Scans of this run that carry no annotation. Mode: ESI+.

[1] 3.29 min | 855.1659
157.9416 | 3; 327.0178 | 14; 345.0280 | 100; 351.0299 | 4; 363.0387 | 94; 375.0401 | 22; 387.0378 | 26; 393.0477 | 7; 405.0497 | 22; 411.0460 | 4; 429.0504 | 4; 431.0954 | 12; 433.1010 | 6; 445.0734 | 11; 446.0782 | 8; 447.0568 | 40; 465.0706 | 35; 531.0605 | 4; 615.0810 | 61; 645.0878 | 5; 653.9367 | 4; 735.1144 | 8; 742.6420 | 4; 768.6263 | 4

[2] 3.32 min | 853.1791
143.0309 | 2; 268.1306 | 1; 355.0431 | 2; 409.0514 | 1; 413.0853 | 3; 427.0639 | 16; 431.0948 | 43; 445.0738 | 100; 564.3768 | 1; 572.9698 | 1; 746.3983 | 1

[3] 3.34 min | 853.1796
103.9312 | 1; 117.9816 | 1; 143.0317 | 2; 209.9366 | 1; 215.0894 | 1; 263.2794 | 1; 325.0321 | 2; 355.0414 | 3; 386.7463 | 1; 409.0527 | 2; 413.0843 | 3; 427.0629 | 16; 431.0948 | 47; 445.0739 | 100; 455.2608 | 1; 553.6439 | 1; 745.8159 | 2; 787.7669 | 1

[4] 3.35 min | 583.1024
85.0288 | 1; 121.0287 | 6; 123.8353 | 1; 143.0317 | 3; 153.0179 | 2; 195.0288 | 2; 219.0288 | 1; 220.7872 | 1; 271.0608 | 2; 293.0431 | 10; 311.0517 | 3; 313.0678 | 2; 333.0348 | 3; 335.0546 | 1; 341.0622 | 3; 395.0740 | 12; 413.0844 | 22; 417.0842 | 2; 431.0951 | 14; 433.0781 | 1; 435.0667 | 1; 458.2396 | 1; 463.0630 | 9; 565.0944 | 11; 583.1057 | 100

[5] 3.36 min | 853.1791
61.9044 | 1; 100.9425 | 1; 170.9270 | 1; 208.8244 | 1; 325.0291 | 2; 355.0413 | 3; 413.0831 | 3; 414.0172 | 2; 419.8916 | 2; 427.0639 | 15; 431.0948 | 45; 445.0736 | 100

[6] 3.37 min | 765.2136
121.0286 | 2; 146.0599 | 5; 153.0182 | 19; 159.0914 | 2; 188.0706 | 100; 195.0288 | 6; 205.0972 | 32; 247.0616 | 3; 271.0599 | 33; 289.0704 | 8; 297.0615 | 1; 313.0718 | 3; 315.0713 | 8; 325.0694 | 1; 355.0828 | 2; 373.0923 | 1; 391.1018 | 2; 423.0716 | 1; 441.0803 | 1

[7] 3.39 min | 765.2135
121.0289 | 1; 146.0599 | 5; 153.0181 | 20; 159.0916 | 2; 188.0705 | 100; 195.0289 | 5; 205.0971 | 35; 247.0600 | 3; 259.0598 | 1; 261.0392 | 1; 271.0599 | 31; 289.0707 | 9; 313.0704 | 2; 315.0708 | 9; 355.0813 | 1; 373.0912 | 2; 391.1016 | 2; 441.0811 | 2

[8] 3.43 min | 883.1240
72.8815 | 5; 92.9595 | 6; 123.0840 | 6; 136.1532 | 6; 211.7584 | 9; 340.9973 | 7; 359.0064 | 46; 371.0087 | 8; 377.0178 | 100; 385.7119 | 6; 389.0168 | 41; 395.0282 | 18; 401.0172 | 27; 407.0269 | 34; 419.0275 | 33; 461.0381 | 35; 479.0486 | 73; 610.9341 | 7; 643.0394 | 88; 661.0456 | 15; 759.2949 | 7; 763.0760 | 30

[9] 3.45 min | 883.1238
96.0491 | 5; 175.2016 | 6; 200.0156 | 8; 340.9978 | 9; 359.0076 | 40; 371.0067 | 13; 377.0175 | 100; 389.0182 | 40; 395.0284 | 15; 401.0163 | 15; 406.9747 | 6; 407.0274 | 27; 419.0278 | 21; 425.0152 | 11; 443.0288 | 12; 461.0363 | 30; 479.0514 | 52; 643.0399 | 69; 673.0511 | 9; 763.0806 | 33

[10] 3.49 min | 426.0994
273.0395 | 24; 274.0426 | 78; 275.0442 | 50; 276.0470 | 98; 288.0487 | 11; 300.0588 | 8; 302.0641 | 8; 303.0514 | 10; 304.0534 | 46; 305.0551 | 43; 306.0575 | 91; 314.0761 | 6; 316.0799 | 6; 327.0511 | 6; 328.0533 | 38; 329.0558 | 21; 330.0576 | 100; 340.0546 | 18; 342.0580 | 35; 352.0547 | 10; 354.0578 | 34; 358.0648 | 10; 360.0686 | 38; 370.0642 | 15; 372.0681 | 53; 388.0767 | 9; 390.0796 | 62; 408.0912 | 17

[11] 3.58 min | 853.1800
70.9197 | 2; 118.9038 | 2; 321.8022 | 2; 325.0310 | 3; 355.0428 | 3; 368.3981 | 2; 413.0823 | 4; 427.0616 | 12; 429.3966 | 2; 431.0947 | 39; 445.0739 | 100

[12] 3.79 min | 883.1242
66.0239 | 4; 236.8202 | 5; 340.9964 | 8; 359.0064 | 42; 371.0092 | 9; 377.0183 | 100; 389.0180 | 38; 390.9582 | 6; 395.0291 | 14; 400.0345 | 5; 401.0185 | 15; 407.0282 | 31; 419.0266 | 29; 425.0175 | 9; 461.0346 | 21; 479.0501 | 52; 600.9620 | 5; 643.0404 | 88; 661.0455 | 13; 673.0516 | 8; 763.0829 | 32; 793.1033 | 5; 812.3092 | 5

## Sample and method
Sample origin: Mangifera indica
Mass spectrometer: Orbitrap Fusion
Study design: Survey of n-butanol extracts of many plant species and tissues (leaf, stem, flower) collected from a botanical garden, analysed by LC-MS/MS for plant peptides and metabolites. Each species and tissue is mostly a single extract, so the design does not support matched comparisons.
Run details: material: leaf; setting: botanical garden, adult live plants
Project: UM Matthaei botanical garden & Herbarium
